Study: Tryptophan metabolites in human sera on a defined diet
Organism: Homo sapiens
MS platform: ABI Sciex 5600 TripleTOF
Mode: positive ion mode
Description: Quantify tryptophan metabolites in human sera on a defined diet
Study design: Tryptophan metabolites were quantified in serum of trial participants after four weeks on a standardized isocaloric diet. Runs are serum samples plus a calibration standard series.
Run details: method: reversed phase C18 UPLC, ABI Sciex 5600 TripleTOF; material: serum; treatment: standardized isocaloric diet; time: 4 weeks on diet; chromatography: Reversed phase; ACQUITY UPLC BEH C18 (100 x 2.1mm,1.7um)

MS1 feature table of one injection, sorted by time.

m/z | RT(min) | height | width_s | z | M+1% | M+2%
223.927 | 4.41 | 1.0e2 | 14 | - | - | -
98.067 | 4.41 | 8.1e1 | 21 | - | - | -
114.064 | 4.41 | 8.0e1 | 16 | - | - | -
152.124 | 4.41 | 6.7e1 | 16 | - | - | -
91.513 | 4.41 | 5.2e1 | 23 | - | - | -
88.083 | 4.41 | 5.1e1 | 46 | - | - | -
139.020 | 4.45 | 1.8e2 | 14 | - | - | -
155.096 | 4.45 | 1.0e2 | 18 | - | - | -
193.141 | 4.45 | 8.6e1 | 37 | - | - | -
188.076 | 4.45 | 8.5e1 | 25 | - | - | -
253.204 | 4.45 | 6.1e1 | 18 | - | - | -
209.140 | 4.45 | 6.0e1 | 18 | - | - | -
125.974 | 4.45 | 5.6e1 | 32 | - | - | -
101.947 | 4.45 | 4.3e1 | 16 | - | - | -
111.972 | 4.45 | 3.8e1 | 28 | - | - | -
132.973 | 4.45 | 3.7e1 | 14 | - | - | -
139.051 | 4.49 | 9.2e1 | 67 | - | - | -
108.054 | 4.49 | 6.1e1 | 18 | - | - | -
196.934 | 4.49 | 4.0e1 | 28 | - | - | -
125.107 | 4.53 | 1.2e2 | 16 | - | - | -
123.127 | 4.53 | 6.0e1 | 28 | - | - | -
73.950 | 4.56 | 1.1e2 | 30 | - | - | -
85.948 | 4.56 | 5.0e1 | 25 | - | - | -
132.013 | 4.56 | 4.1e1 | 28 | - | - | -
100.120 | 4.56 | 4.0e1 | 37 | - | - | -
180.117 | 4.60 | 4.8e2 | 9 | - | - | -
213.133 | 4.60 | 4.3e2 | 14 | 1 | 23 | -
158.132 | 4.60 | 2.6e2 | 11 | - | - | -
155.121 | 4.60 | 2.3e2 | 16 | - | - | -
137.108 | 4.60 | 2.3e2 | 14 | - | - | -
141.104 | 4.60 | 1.8e2 | 7 | - | - | -
234.115 | 4.60 | 1.4e2 | 16 | - | - | -
413.317 | 4.60 | 1.3e2 | 28 | - | - | -
119.096 | 4.60 | 1.3e2 | 16 | - | - | -
191.955 | 4.60 | 1.0e2 | 23 | - | - | -
198.132 | 4.60 | 9.5e1 | 9 | - | - | -
225.984 | 4.60 | 8.8e1 | 7 | - | - | -
384.347 | 4.60 | 8.5e1 | 28 | - | - | -
358.242 | 4.60 | 7.6e1 | 37 | - | - | -
179.125 | 4.60 | 6.0e1 | 44 | - | - | -
121.075 | 4.60 | 5.8e1 | 18 | - | - | -
103.964 | 4.60 | 5.5e1 | 18 | - | - | -
114.075 | 4.60 | 5.0e1 | 21 | - | - | -
303.918 | 4.60 | 4.4e1 | 48 | - | - | -
118.949 | 4.60 | 4.1e1 | 16 | - | - | -
127.123 | 4.60 | 3.7e1 | 16 | - | - | -
143.949 | 4.60 | 3.4e1 | 11 | - | - | -
171.166 | 4.64 | 1.5e2 | 12 | - | - | -
351.340 | 4.64 | 7.0e1 | 16 | - | - | -
138.993 | 4.64 | 6.4e1 | 37 | - | - | -
70.996 | 4.64 | 5.5e1 | 71 | - | - | -
153.105 | 4.68 | 4.0e2 | 9 | - | - | -
177.108 | 4.68 | 1.7e2 | 21 | - | - | -
172.116 | 4.68 | 1.3e2 | 16 | - | - | -
197.100 | 4.68 | 1.1e2 | 16 | - | - | -
107.094 | 4.68 | 9.5e1 | 25 | - | - | -
201.028 | 4.68 | 9.0e1 | 25 | - | - | -
97.072 | 4.68 | 7.1e1 | 12 | - | - | -
85.001 | 4.68 | 6.6e1 | 41 | - | - | -
187.977 | 4.68 | 6.5e1 | 14 | - | - | -
267.149 | 4.68 | 5.2e1 | 16 | - | - | -
211.116 | 4.72 | 5.4e2 | 12 | - | - | -
171.118 | 4.72 | 4.8e2 | 9 | - | - | -
223.154 | 4.72 | 2.3e2 | 7 | - | - | -
120.091 | 4.72 | 2.2e2 | 21 | - | - | -
195.121 | 4.72 | 2.0e2 | 16 | - | - | -
116.117 | 4.72 | 1.2e2 | 21 | - | - | -
98.104 | 4.72 | 7.2e1 | 28 | - | - | -
102.063 | 4.72 | 6.5e1 | 48 | - | - | -
367.339 | 4.72 | 5.5e1 | 28 | - | - | -
239.261 | 4.72 | 5.2e1 | 30 | - | - | -
207.197 | 4.72 | 3.9e1 | 23 | - | - | -
372.146 | 4.76 | 1.7e2 | 32 | - | - | -
236.192 | 4.76 | 9.7e1 | 21 | - | - | -
180.084 | 4.79 | 5.2e2 | 9 | - | - | -
313.181 | 4.79 | 1.5e2 | 21 | - | - | -
369.394 | 4.79 | 1.2e2 | 32 | - | - | -
77.044 | 4.79 | 9.3e1 | 9 | - | - | -
221.140 | 4.79 | 5.8e1 | 23 | - | - | -
125.118 | 4.83 | 3.8e2 | 16 | - | - | -
158.133 | 4.83 | 3.2e2 | 7 | - | - | -
172.010 | 4.83 | 4.8e1 | 25 | - | - | -
245.162 | 4.87 | 4.4e2 | 14 | - | - | -
186.132 | 4.87 | 6.7e1 | 21 | - | - | -
160.978 | 4.87 | 6.1e1 | 7 | - | - | -
127.088 | 4.87 | 4.9e1 | 14 | - | - | -
130.061 | 4.91 | 4.8e2 | 9 | - | - | -
123.127 | 4.91 | 3.4e1 | 18 | - | - | -
171.014 | 4.95 | 7.6e1 | 23 | - | - | -
95.093 | 4.99 | 4.9e2 | 16 | - | - | -
141.104 | 4.99 | 2.5e2 | 21 | - | - | -
167.086 | 4.99 | 9.9e1 | 14 | - | - | -
138.991 | 4.99 | 6.9e1 | 16 | - | - | -
185.100 | 4.99 | 5.5e1 | 18 | - | - | -
132.015 | 4.99 | 5.4e1 | 28 | - | - | -
99.088 | 4.99 | 5.3e1 | 25 | - | - | -
113.069 | 4.99 | 5.1e1 | 12 | - | - | -
163.956 | 4.99 | 5.0e1 | 48 | - | - | -
262.888 | 5.02 | 2.6e2 | 14 | - | - | -
139.088 | 5.02 | 2.5e2 | 18 | - | - | -
144.078 | 5.02 | 2.2e2 | 12 | - | - | -
195.142 | 5.02 | 1.3e2 | 30 | - | - | -
135.958 | 5.02 | 9.8e1 | 25 | - | - | -
241.131 | 5.06 | 1.4e2 | 34 | - | - | -
74.065 | 5.06 | 7.1e1 | 90 | - | - | -
181.099 | 5.06 | 4.9e1 | 23 | - | - | -
129.080 | 5.10 | 4.2e2 | 12 | - | - | -
123.064 | 5.10 | 3.4e2 | 14 | - | - | -
98.991 | 5.10 | 3.1e2 | 11 | - | - | -
261.158 | 5.10 | 2.7e2 | 16 | - | - | -
165.107 | 5.10 | 2.7e2 | 12 | - | - | -
111.053 | 5.10 | 2.6e2 | 14 | - | - | -
284.217 | 5.10 | 2.1e2 | 18 | - | - | -
102.021 | 5.10 | 2.1e2 | 14 | - | - | -
116.079 | 5.10 | 1.8e2 | 14 | - | - | -
129.981 | 5.10 | 4.7e1 | 25 | - | - | -
391.330 | 5.14 | 3.2e2 | 11 | - | - | -
114.101 | 5.14 | 3.1e2 | 11 | - | - | -
166.101 | 5.14 | 2.5e2 | 11 | - | - | -
270.307 | 5.14 | 6.4e1 | 64 | - | - | -
149.090 | 5.18 | 4.6e2 | 7 | - | - | -
335.163 | 5.22 | 3.0e2 | 21 | - | - | -
234.113 | 5.22 | 1.5e2 | 14 | - | - | -
236.195 | 5.22 | 1.2e2 | 16 | - | - | -
223.118 | 5.22 | 1.1e2 | 16 | - | - | -
193.106 | 5.22 | 9.9e1 | 18 | - | - | -
265.134 | 5.22 | 9.5e1 | 21 | - | - | -
191.125 | 5.22 | 8.4e1 | 39 | - | - | -
152.084 | 5.22 | 7.7e1 | 32 | - | - | -
184.904 | 5.22 | 7.0e1 | 21 | - | - | -
282.313 | 5.22 | 5.5e1 | 14 | - | - | -
102.961 | 5.22 | 5.4e1 | 46 | - | - | -
218.950 | 5.22 | 5.3e1 | 25 | - | - | -
242.280 | 5.22 | 4.6e1 | 23 | - | - | -
115.950 | 5.22 | 4.4e1 | 34 | - | - | -
138.068 | 5.22 | 3.9e1 | 9 | - | - | -
183.120 | 5.29 | 4.0e2 | 14 | - | - | -
283.149 | 5.29 | 2.0e2 | 7 | - | - | -
185.134 | 5.29 | 1.2e2 | 23 | - | - | -
119.097 | 5.29 | 1.1e2 | 39 | - | - | -
200.094 | 5.29 | 8.6e1 | 32 | - | - | -
130.019 | 5.29 | 6.4e1 | 30 | - | - | -
202.128 | 5.37 | 2.1e2 | 23 | - | - | -
151.126 | 5.37 | 1.5e2 | 12 | - | - | -
155.096 | 5.37 | 1.2e2 | 80 | - | - | -
132.076 | 5.37 | 1.2e2 | 30 | - | - | -
256.291 | 5.37 | 9.2e1 | 34 | - | - | -
138.000 | 5.37 | 9.0e1 | 21 | - | - | -
358.241 | 5.37 | 8.7e1 | 18 | - | - | -
128.080 | 5.37 | 8.6e1 | 34 | - | - | -
107.058 | 5.37 | 8.3e1 | 9 | - | - | -
108.053 | 5.37 | 7.9e1 | 21 | - | - | -
146.073 | 5.37 | 3.7e1 | 9 | - | - | -
182.098 | 5.41 | 4.0e2 | 18 | - | - | -
105.078 | 5.41 | 3.8e2 | 14 | - | - | -
81.075 | 5.41 | 3.6e2 | 14 | - | - | -
243.147 | 5.41 | 2.7e2 | 30 | - | - | -
79.059 | 5.41 | 2.5e2 | 21 | - | - | -
132.113 | 5.41 | 2.3e2 | 28 | - | - | -
86.102 | 5.41 | 1.9e2 | 16 | - | - | -
64.001 | 5.41 | 5.9e1 | 37 | - | - | -
352.351 | 5.45 | 4.9e2 | 18 | - | - | -
465.500 | 5.45 | 4.5e2 | 11 | - | - | -
391.330 | 5.45 | 4.3e2 | 11 | - | - | -
214.131 | 5.45 | 2.2e2 | 14 | - | - | -
181.105 | 5.45 | 2.2e2 | 18 | - | - | -
93.078 | 5.45 | 2.1e2 | 14 | - | - | -
351.341 | 5.45 | 2.1e2 | 9 | - | - | -
153.067 | 5.45 | 2.0e2 | 18 | - | - | -
145.062 | 5.45 | 1.9e2 | 18 | - | - | -
220.203 | 5.45 | 1.8e2 | 46 | - | - | -
354.359 | 5.45 | 1.6e2 | 14 | - | - | -
142.099 | 5.45 | 1.6e2 | 18 | - | - | -
150.140 | 5.45 | 1.3e2 | 14 | - | - | -
72.085 | 5.45 | 1.3e2 | 16 | - | - | -
158.096 | 5.45 | 1.1e2 | 23 | - | - | -
133.942 | 5.45 | 1.0e2 | 16 | - | - | -
101.949 | 5.45 | 1.0e2 | 55 | - | - | -
185.138 | 5.45 | 8.9e1 | 30 | - | - | -
56.014 | 5.45 | 4.9e1 | 16 | - | - | -
175.090 | 5.48 | 4.9e2 | 7 | - | - | -
353.354 | 5.48 | 2.8e2 | 18 | - | - | -
225.983 | 5.48 | 2.1e2 | 11 | - | - | -
203.074 | 5.48 | 2.1e2 | 46 | - | - | -
384.348 | 5.48 | 1.8e2 | 9 | - | - | -
300.178 | 5.48 | 1.7e2 | 16 | - | - | -
369.391 | 5.48 | 1.6e2 | 18 | - | - | -
137.108 | 5.48 | 1.4e2 | 41 | - | - | -
199.115 | 5.48 | 1.4e2 | 21 | - | - | -
221.139 | 5.48 | 1.2e2 | 25 | - | - | -
125.996 | 5.48 | 9.8e1 | 23 | - | - | -
207.119 | 5.48 | 9.5e1 | 23 | - | - | -
174.094 | 5.48 | 9.0e1 | 21 | - | - | -
167.123 | 5.48 | 7.8e1 | 28 | - | - | -
154.981 | 5.48 | 7.2e1 | 25 | - | - | -
188.074 | 5.48 | 6.2e1 | 23 | - | - | -
224.093 | 5.48 | 6.1e1 | 25 | - | - | -
104.078 | 5.48 | 5.7e1 | 41 | - | - | -
113.069 | 5.48 | 4.9e1 | 16 | - | - | -
151.936 | 5.48 | 4.3e1 | 23 | - | - | -
